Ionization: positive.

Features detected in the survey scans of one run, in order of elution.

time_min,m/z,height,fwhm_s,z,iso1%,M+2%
4.14,128.956,3.0e1,4,-,-,-
4.15,113.967,2.4e1,2,-,-,-
4.16,154.988,1.4e1,5,-,-,-
4.17,158.009,2.1e1,7,-,-,-
4.18,112.022,2.2e1,3,-,-,-
4.19,100.510,7.7e0,4,-,-,-
4.21,375.133,5.3e1,5,-,-,-
4.21,186.960,5.1e1,5,-,-,-
4.21,139.021,1.5e1,3,-,-,-
4.21,452.037,1.1e1,3,-,-,-
4.23,111.021,6.8e1,5,-,-,-
4.23,113.967,3.1e1,4,-,-,-
4.25,149.948,8.4e0,3,-,-,-
4.27,182.993,1.4e1,5,-,-,-
4.28,694.162,1.0e1,5,-,-,-
4.30,563.210,7.2e1,3,-,-,-
4.30,536.234,4.4e1,4,-,-,-
4.30,691.089,1.2e1,3,-,-,-
4.30,558.321,1.3e1,3,-,-,-
4.35,141.962,5.5e1,8,-,-,-
4.35,157.997,2.6e1,3,-,-,-
4.35,112.014,2.6e1,3,-,-,-
4.38,158.009,2.8e1,3,-,-,-
4.39,147.042,2.1e1,4,-,-,-
4.40,759.659,5.0e1,2,-,-,-
4.40,761.565,2.9e1,3,-,-,-
4.40,785.104,1.3e1,3,-,-,-
4.42,625.787,3.9e1,3,-,-,-
4.43,1465.232,6.6e1,4,-,-,-
4.43,840.129,4.4e1,3,-,-,-
4.46,110.015,1.5e1,4,-,-,-
4.46,202.092,4.1e1,5,-,-,-
4.46,579.165,3.9e1,5,-,-,-
4.48,112.020,2.9e1,3,-,-,-
4.48,591.198,1.7e1,2,-,-,-
4.50,113.964,3.3e1,4,-,-,-
4.51,100.513,8.1e0,3,-,-,-
4.52,130.970,9.2e1,31,-,-,-
4.52,114.975,1.1e1,5,-,-,-
4.52,564.160,4.1e0,3,-,-,-
4.52,653.148,7.5e1,4,-,-,-
4.52,159.965,2.0e1,7,-,-,-
4.52,597.143,1.4e1,4,-,-,-
4.54,715.143,6.6e1,3,-,-,-
4.55,111.984,9.1e0,8,-,-,-
4.55,117.939,8.1e0,3,-,-,-
4.56,171.992,1.7e1,7,-,-,-
4.57,172.001,1.9e1,4,-,-,-
4.57,102.024,1.4e1,6,-,-,-
4.57,130.008,1.2e1,3,-,-,-
4.59,111.023,8.6e1,33,-,-,-
4.59,113.968,3.8e1,9,-,-,-
4.59,130.003,1.2e1,2,-,-,-
4.61,101.046,9.6e0,7,-,-,-
4.61,449.098,8.1e0,3,-,-,-
4.63,128.960,2.2e1,3,-,-,-
4.63,582.186,1.4e1,4,-,-,-
4.63,114.978,1.6e1,7,-,-,-
4.65,157.029,8.3e0,5,-,-,-
4.66,596.127,1.2e1,5,-,-,-
4.66,258.012,1.2e1,3,-,-,-
4.67,137.062,1.8e1,4,-,-,-
4.68,165.055,8.2e1,3,-,-,-
4.68,139.984,8.1e0,5,-,-,-
4.69,303.055,8.3e1,4,-,-,-
4.69,113.966,3.4e1,10,-,-,-
4.71,102.028,1.8e1,4,-,-,-
4.73,149.976,6.1e0,7,-,-,-
4.74,130.970,8.5e1,22,-,-,-
4.74,159.971,2.2e1,7,-,-,-
4.76,156.972,1.9e1,5,-,-,-
4.76,303.876,8.1e0,5,-,-,-
4.76,626.258,8.1e0,4,-,-,-
4.78,172.000,2.0e1,3,-,-,-
4.79,141.962,5.5e1,9,-,-,-
4.79,128.954,2.8e1,4,-,-,-
4.80,577.138,2.7e1,6,-,-,-
4.82,171.988,1.7e1,5,-,-,-
4.83,112.017,3.1e1,5,-,-,-
4.83,154.994,1.9e1,4,-,-,-
4.83,100.511,1.4e1,3,-,-,-
4.83,111.982,1.1e1,5,-,-,-
4.85,744.967,2.0e1,5,-,-,-
4.86,1566.280,3.1e1,3,-,-,-
4.87,1264.260,2.7e1,3,-,-,-
4.87,744.837,2.7e1,3,-,-,-
4.87,787.214,1.6e1,4,-,-,-
4.88,778.280,1.6e1,4,-,-,-
4.90,169.990,1.7e1,3,-,-,-
4.90,130.006,7.1e0,2,-,-,-
4.93,112.018,2.7e1,4,-,-,-
4.93,154.991,1.4e1,5,-,-,-
4.95,113.973,3.1e1,5,-,-,-
4.96,207.066,2.5e1,3,-,-,-
4.96,110.018,2.5e1,10,-,-,-
4.96,158.005,3.1e1,5,-,-,-
4.97,111.524,1.0e1,6,-,-,-
4.98,128.957,3.5e1,9,-,-,-
4.99,143.955,9.4e0,4,-,-,-
5.00,143.052,6.1e0,4,-,-,-
